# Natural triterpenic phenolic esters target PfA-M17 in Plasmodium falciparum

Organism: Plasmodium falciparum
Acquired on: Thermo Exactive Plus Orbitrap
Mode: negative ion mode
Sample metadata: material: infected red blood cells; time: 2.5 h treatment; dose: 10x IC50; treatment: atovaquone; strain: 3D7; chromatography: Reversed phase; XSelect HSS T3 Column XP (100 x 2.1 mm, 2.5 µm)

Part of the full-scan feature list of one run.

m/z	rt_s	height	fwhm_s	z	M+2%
219.087	556	2.1e6	57	-	-
217.002	556	2.0e6	39	-	-
159.066	556	9.3e5	55	1	-
96.969	558	4.4e6	3	-	-
308.124	559	2.0e6	9	1	-
89.024	559	1.9e6	13	-	-
127.001	559	1.3e6	29	-	-
155.001	559	9.8e5	53	-	-
96.969	560	4.3e6	4	-	-
181.009	561	1.1e6	22	-	-
99.006	561	9.3e5	21	-	-
185.043	561	2.7e6	28	1	-
87.008	561	2.2e6	10	-	-
178.972	561	1.7e6	23	-	-
155.032	562	7.4e5	24	-	-
249.054	563	4.6e6	8	1	7
96.969	563	3.7e6	2	-	-
110.975	563	6.2e5	6	-	-
96.969	564	3.7e6	3	-	-
158.118	564	3.6e6	15	1	-
201.025	565	9.8e5	60	-	-
115.040	565	8.0e5	11	-	-
87.008	566	3.5e6	4	-	-
96.969	566	3.3e6	3	-	-
217.107	566	8.3e5	65	-	-
87.008	567	4.2e6	2	-	-
217.002	567	2.1e6	17	-	-
113.022	568	5.5e5	21	-	-
218.139	569	4.2e6	50	1	-
121.031	569	5.8e5	82	-	-
200.165	569	2.8e6	22	1	-
100.040	569	1.2e6	34	-	-
169.011	570	2.7e6	8	1	-
197.006	571	4.9e5	5	-	-
213.038	571	4.4e5	7	1	-
540.052	577	2.0e6	8	1	3
993.654	577	1.8e6	7	2	-
601.077	577	4.8e5	7	2	-
218.139	581	2.8e6	15	-	-
223.019	583	1.3e6	4	-	-
217.002	585	2.0e6	13	-	-
364.118	585	7.4e5	6	1	4
223.019	587	2.0e6	4	-	-
230.176	590	1.2e6	14	-	-
194.095	590	5.7e5	43	1	35
223.019	593	2.5e6	7	-	-
218.139	594	3.0e6	10	-	-
320.092	594	1.4e6	8	1	-
223.019	598	2.5e6	5	-	-
173.002	598	1.2e6	7	1	4
218.139	599	2.9e6	49	-	-
178.972	603	9.7e5	80	-	-
223.019	604	2.6e6	8	1	-
313.080	606	1.4e6	16	1	-
377.113	611	4.8e5	7	1	-
223.019	611	2.4e6	4	-	-
213.017	614	1.3e6	11	1	-
223.019	617	2.4e6	7	-	-
200.165	617	4.1e6	51	-	-
245.114	617	9.0e5	9	1	-
217.002	621	2.6e6	54	-	-
205.028	622	1.4e6	8	1	10
282.168	622	6.3e5	60	-	-
201.169	622	5.1e5	58	-	-
214.176	622	4.3e5	12	-	-
223.019	624	2.4e6	4	-	-
373.306	629	6.8e5	61	-	-
298.163	629	6.4e5	61	-	-
405.031	630	1.2e6	7	1	-
243.027	630	7.5e5	7	1	-
421.005	630	5.2e5	8	-	-
115.040	630	5.2e5	67	-	-
345.010	630	4.4e5	7	-	-
647.063	630	4.7e5	5	1	-
312.158	631	5.3e5	59	-	-
451.351	633	5.2e5	45	-	-
214.176	634	5.4e5	16	-	-
223.019	635	2.3e6	11	-	-
155.001	635	5.4e5	81	-	-
378.187	635	5.0e5	62	-	-
245.114	636	3.5e6	6	1	-
275.202	636	1.2e6	55	-	-
242.176	636	8.9e5	48	1	-
267.096	637	6.0e5	6	1	-
155.032	637	6.3e5	79	-	-
223.019	638	2.5e6	2	-	-
390.286	638	8.5e5	49	-	-
429.369	638	7.8e5	45	1	-
310.169	638	1.1e6	57	-	-
274.202	640	1.0e6	59	1	-
214.177	642	5.5e5	12	-	-
297.187	644	9.0e5	56	-	-
223.019	645	2.5e6	11	-	-
263.070	645	6.5e5	7	1	-
123.021	646	4.8e5	50	-	-
260.113	646	4.5e5	28	-	-
217.002	650	2.2e6	11	-	-
233.102	651	2.1e6	13	-	-
369.021	652	1.8e6	7	1	-
445.016	652	7.7e5	6	1	-
348.037	652	5.5e5	6	-	-
695.085	653	2.3e6	5	1	5
717.068	653	6.9e5	5	1	5
710.097	653	6.7e5	5	1	-
262.165	654	4.9e5	19	-	-
184.061	655	1.6e6	5	1	-
485.134	655	1.0e6	7	1	-
200.165	656	2.3e6	8	-	-
223.019	656	2.2e6	7	-	-
142.020	656	7.2e5	103	-	-
337.044	657	9.1e5	5	1	-
223.019	658	2.4e6	6	-	-
259.129	658	1.2e6	8	1	-
173.129	658	8.0e5	57	-	-
181.009	658	7.9e5	79	-	-
127.001	658	5.2e5	81	-	-
129.055	659	1.3e6	11	1	-
200.165	660	2.8e6	10	1	-
185.043	660	2.2e6	83	1	-
113.022	660	4.4e5	78	-	-
233.102	661	4.4e6	14	-	-
228.196	661	4.7e5	66	1	-
128.951	662	7.8e5	5	-	-
229.011	662	6.2e5	6	-	-
339.039	662	3.1e6	5	1	5
248.032	663	4.3e6	2	1	-
294.254	663	1.7e6	5	1	-
174.898	664	4.2e6	4	-	-
172.900	664	4.0e6	4	-	-
289.213	664	1.8e6	24	1	-
199.001	664	1.4e6	5	-	-
237.091	664	1.3e6	6	1	-
117.055	664	7.5e5	24	-	-
254.176	664	6.7e5	7	1	-
141.092	664	6.3e5	204	-	-
635.122	664	5.9e5	4	1	-
341.317	664	5.9e5	5	1	-
282.207	664	5.0e5	6	1	-
540.205	664	8.6e5	6	1	-
285.254	664	7.2e5	6	1	-
230.022	664	6.8e5	5	-	-
299.270	664	5.4e5	4	1	-
258.171	664	4.9e5	6	-	-
285.218	665	2.2e6	5	1	-
240.160	665	1.4e6	5	1	-
359.291	665	1.4e6	5	1	-
344.243	665	1.1e6	5	1	94
136.076	665	7.8e5	5	-	-
330.228	665	7.3e5	5	1	19
228.160	665	6.9e5	33	1	-
343.040	665	6.4e5	5	-	-
302.197	665	5.3e5	5	1	20
327.228	665	4.8e5	5	1	-
158.526	665	4.8e5	6	-	-
226.144	665	4.4e6	6	1	-
321.194	665	3.6e6	5	1	32
230.176	665	1.9e6	29	1	-
116.928	665	1.4e6	20	-	-
212.129	665	1.3e6	5	1	-
290.197	665	1.2e6	5	1	-
130.944	665	9.8e5	20	-	-
210.150	665	8.2e5	6	1	-
270.170	665	7.9e5	385	-	-
331.223	665	6.8e5	6	1	-
335.247	665	6.2e5	5	1	29
303.192	665	5.9e5	5	-	-
500.406	665	5.5e5	5	1	-
359.255	665	5.3e5	7	1	-
206.118	665	5.3e5	6	1	-
265.168	665	5.2e5	16	-	-
360.239	665	5.0e5	5	1	-
276.217	666	4.6e5	105	-	-
201.025	668	3.7e6	8	1	15
283.028	668	8.5e5	15	1	-
156.990	668	7.0e5	18	-	-
234.975	669	5.5e5	19	-	-
299.005	670	1.6e6	16	1	-
202.026	670	4.5e5	17	-	-
372.170	671	8.3e5	16	1	-
202.987	671	5.3e5	16	-	-
219.087	672	1.3e6	46	-	-
200.165	672	2.4e6	15	-	-
160.935	672	5.2e5	13	-	-
245.034	675	8.3e5	17	-	-
423.151	676	4.6e5	6	1	-
296.184	678	2.7e6	16	1	-
275.202	678	1.2e6	19	1	59
344.280	678	1.2e6	17	-	-
373.306	678	9.1e5	17	1	-
310.169	678	6.1e5	15	1	-
388.270	679	1.5e6	13	1	-
390.285	679	1.0e6	18	1	-
387.286	679	5.9e5	13	1	-
499.447	679	4.7e5	11	1	-
169.048	680	2.2e6	14	-	-
117.019	681	4.7e6	2	-	-
242.176	681	6.4e5	16	-	-
261.134	681	5.9e5	11	1	-
429.369	681	4.5e5	18	1	-
195.033	682	1.2e6	2	-	-
199.022	682	2.6e6	2	-	-
185.006	683	5.8e5	7	1	-
243.048	683	5.4e5	9	1	-
195.033	684	1.8e6	5	1	4
221.004	684	6.9e5	9	1	-
214.987	684	6.1e5	9	1	-
243.012	685	8.0e5	8	1	-
235.045	686	4.8e5	4	1	-
227.053	689	4.9e5	10	-	-
217.002	690	3.9e6	4	-	-
218.139	690	3.3e6	7	-	-
394.657	690	4.7e5	7	2	-
276.198	692	3.5e6	19	1	-
275.202	692	8.3e5	18	1	56
332.146	692	7.6e5	6	1	-
299.005	692	5.6e5	17	-	-
185.006	692	5.4e5	12	-	-
390.285	693	7.8e5	54	1	-
116.928	693	5.5e5	17	-	-
218.139	694	3.9e6	5	-	-
209.058	694	2.6e6	7	-	-
117.055	695	5.6e5	19	-	-
296.184	696	2.2e6	41	-	-
388.270	696	1.9e6	35	-	-
223.019	696	1.3e6	27	1	-
310.169	696	4.3e5	33	1	-
127.001	696	5.0e5	27	-	-
234.106	697	2.2e6	10	-	-
218.103	697	1.1e6	3	-	-
218.139	698	4.2e6	3	-	-
242.176	698	9.1e5	39	1	-
234.106	700	2.3e6	2	-	-
372.140	700	2.7e6	6	1	-
219.087	700	2.1e6	46	1	-
159.066	700	9.1e5	56	1	-
387.286	700	5.4e5	52	-	-
122.024	701	2.0e6	5	1	-
209.058	701	3.3e6	5	-	-
218.103	701	2.9e6	6	1	-
218.139	702	4.4e6	4	-	-
185.043	702	1.1e6	48	-	-
200.165	705	2.2e6	18	-	-
229.056	705	6.6e5	52	1	-
155.032	705	5.5e5	47	-	-
197.079	705	3.6e6	6	-	-
209.058	705	3.3e6	3	-	-
245.034	707	1.9e6	46	-	-
230.176	707	1.8e6	21	-	-
359.157	708	1.6e6	6	1	-
209.058	709	3.5e6	3	-	-
234.106	709	2.7e6	3	1	-
216.160	709	1.8e6	17	-	-
324.215	710	5.2e5	43	-	-
209.058	711	3.6e6	3	-	-
209.058	714	3.5e6	16	-	-
211.055	714	1.2e6	39	-	-
277.128	714	9.4e5	40	-	-
262.129	715	1.4e6	35	-	-
208.074	715	6.8e5	48	-	-
273.065	716	1.1e6	42	1	-
279.082	716	1.4e6	40	-	-
290.160	717	8.7e5	47	-	-
213.074	717	5.8e5	45	-	-
251.051	718	1.8e6	38	-	-
173.129	718	7.0e5	58	-	-
185.022	718	5.6e5	44	-	-
226.144	719	8.2e5	62	-	-
488.235	721	2.7e6	6	1	3
230.176	721	2.0e6	36	-	-
359.157	723	8.5e5	6	1	-
232.118	725	3.6e6	52	1	-
373.306	725	1.0e6	57	-	-
260.150	727	2.8e6	39	1	-
141.055	727	1.2e6	31	1	-
200.165	729	3.1e6	24	-	-
228.196	729	1.1e6	43	1	-
121.029	730	2.5e6	6	1	-
216.160	730	2.1e6	33	1	-
244.155	730	4.5e5	54	-	-
181.071	730	4.4e5	56	-	-
235.118	730	1.7e6	58	-	-
194.095	730	6.0e5	56	1	-
174.113	732	8.2e5	53	-	-
356.103	733	8.0e5	5	1	-
283.054	733	5.0e5	8	-	-
200.165	733	3.6e6	4	-	-
243.062	733	8.0e5	6	1	-
138.019	733	5.7e5	6	-	-
217.107	734	2.0e6	60	1	-
131.071	734	5.3e5	23	-	-
200.165	736	4.0e6	2	-	-
490.178	736	1.4e6	6	1	-
228.160	736	6.9e5	57	1	-
389.167	736	5.6e5	11	1	-
269.038	738	8.4e5	7	1	-
332.146	738	3.7e6	6	1	2
304.078	738	2.1e6	6	1	-
229.046	738	1.6e6	6	1	-
219.142	738	9.9e5	50	1	-
131.035	739	2.2e6	16	-	-
228.087	739	5.3e5	6	1	-
152.071	740	1.8e6	6	1	-
129.055	740	1.3e6	22	-	-
156.103	740	7.3e5	43	-	-
263.149	740	2.3e6	43	-	-
247.118	740	6.5e5	46	-	-
172.098	741	4.1e6	53	1	-
158.118	741	3.2e6	46	1	-
474.235	741	1.5e6	6	1	-
114.092	741	7.8e5	32	-	-
143.071	741	5.0e5	16	-	-
234.134	741	1.5e6	36	-	-
262.165	741	1.4e6	56	1	-
154.087	741	4.9e5	39	-	-
229.192	742	1.7e6	34	1	-
200.165	743	4.3e6	7	1	-
289.213	743	2.1e6	39	-	-
245.139	743	1.2e6	42	-	-
317.244	743	9.2e5	35	1	-
275.088	743	3.5e6	5	1	-
318.093	743	1.9e6	6	1	-
149.062	743	9.1e5	38	-	-
132.030	744	3.5e6	2	-	-
346.125	745	1.5e6	5	1	-
361.099	746	7.4e5	6	1	-
133.014	746	6.4e5	6	-	-
257.039	747	2.0e6	4	-	-
115.003	748	2.1e6	3	-	-
133.014	748	6.2e5	2	-	-
134.034	748	7.5e5	7	-	-
176.032	749	2.3e6	9	1	-
174.706	749	4.9e5	7	-	-
274.961	750	1.1e6	9	1	5
352.076	750	9.4e5	7	-	-
549.104	750	9.1e5	9	1	-
127.480	750	5.4e5	7	-	-
158.009	751	4.2e6	9	1	-
115.003	751	2.8e6	7	1	-
141.017	751	1.8e6	2	-	-
157.025	751	1.5e6	9	1	-
147.029	751	7.2e5	5	-	-
367.135	751	6.0e5	7	1	-
373.060	752	3.7e6	10	1	-
114.019	752	9.9e5	9	-	-
174.973	752	7.5e5	5	-	-
172.098	753	2.0e6	5	-	-
175.019	753	8.9e5	3	-	-
285.070	754	1.1e6	13	1	-
257.038	755	2.4e6	9	1	-
197.017	755	5.6e5	9	-	-
300.217	756	5.0e5	10	1	-
229.046	757	1.2e6	5	1	-
177.022	757	8.6e5	5	-	-
360.141	757	6.7e5	6	1	-
123.032	757	2.4e6	5	1	-
158.118	757	2.3e6	10	1	-
269.038	757	5.8e5	5	-	-
158.082	757	5.0e5	9	-	-
472.167	757	4.8e5	7	1	-
114.092	757	4.3e5	9	-	-
215.184	758	2.4e6	10	1	-
264.048	758	8.8e5	5	1	-
373.306	758	5.3e5	9	1	-
133.014	759	4.0e6	4	-	-
290.160	759	4.6e5	10	1	-
242.176	759	4.3e5	10	1	-
197.079	759	3.9e6	8	1	-
289.213	759	1.8e6	11	-	-
317.244	759	6.2e5	9	1	-
358.125	759	5.5e5	8	1	-
227.176	759	5.4e5	9	1	-
117.019	759	5.4e5	10	-	-
161.081	759	5.3e5	11	-	-
200.165	760	4.5e6	10	1	-
244.191	760	3.5e6	10	1	-
177.076	760	3.1e6	10	-	-
230.175	760	2.2e6	9	1	-
159.066	760	9.0e5	11	1	-
219.087	760	8.8e5	11	-	-
174.113	760	7.2e5	9	-	-
209.058	760	7.0e5	10	-	-
173.129	760	6.5e5	9	1	-
316.212	760	5.6e5	9	1	-
390.285	760	5.1e5	8	1	-
172.098	760	3.8e6	9	1	-
276.198	760	1.4e6	9	-	-
226.144	760	9.0e5	19	-	-
156.102	760	7.8e5	11	1	-
251.051	760	7.6e5	7	1	-
216.160	760	7.6e5	10	1	-
245.034	760	6.0e5	9	1	-
279.082	760	4.9e5	6	1	-
282.207	760	4.6e5	10	1	-
143.071	760	4.5e5	9	-	-
192.095	761	4.2e6	16	1	-
141.055	761	1.4e6	8	1	-
296.183	761	8.5e5	6	1	-
185.043	761	6.1e5	7	-	-
152.071	761	1.0e6	4	1	-
273.095	761	5.0e5	7	1	-
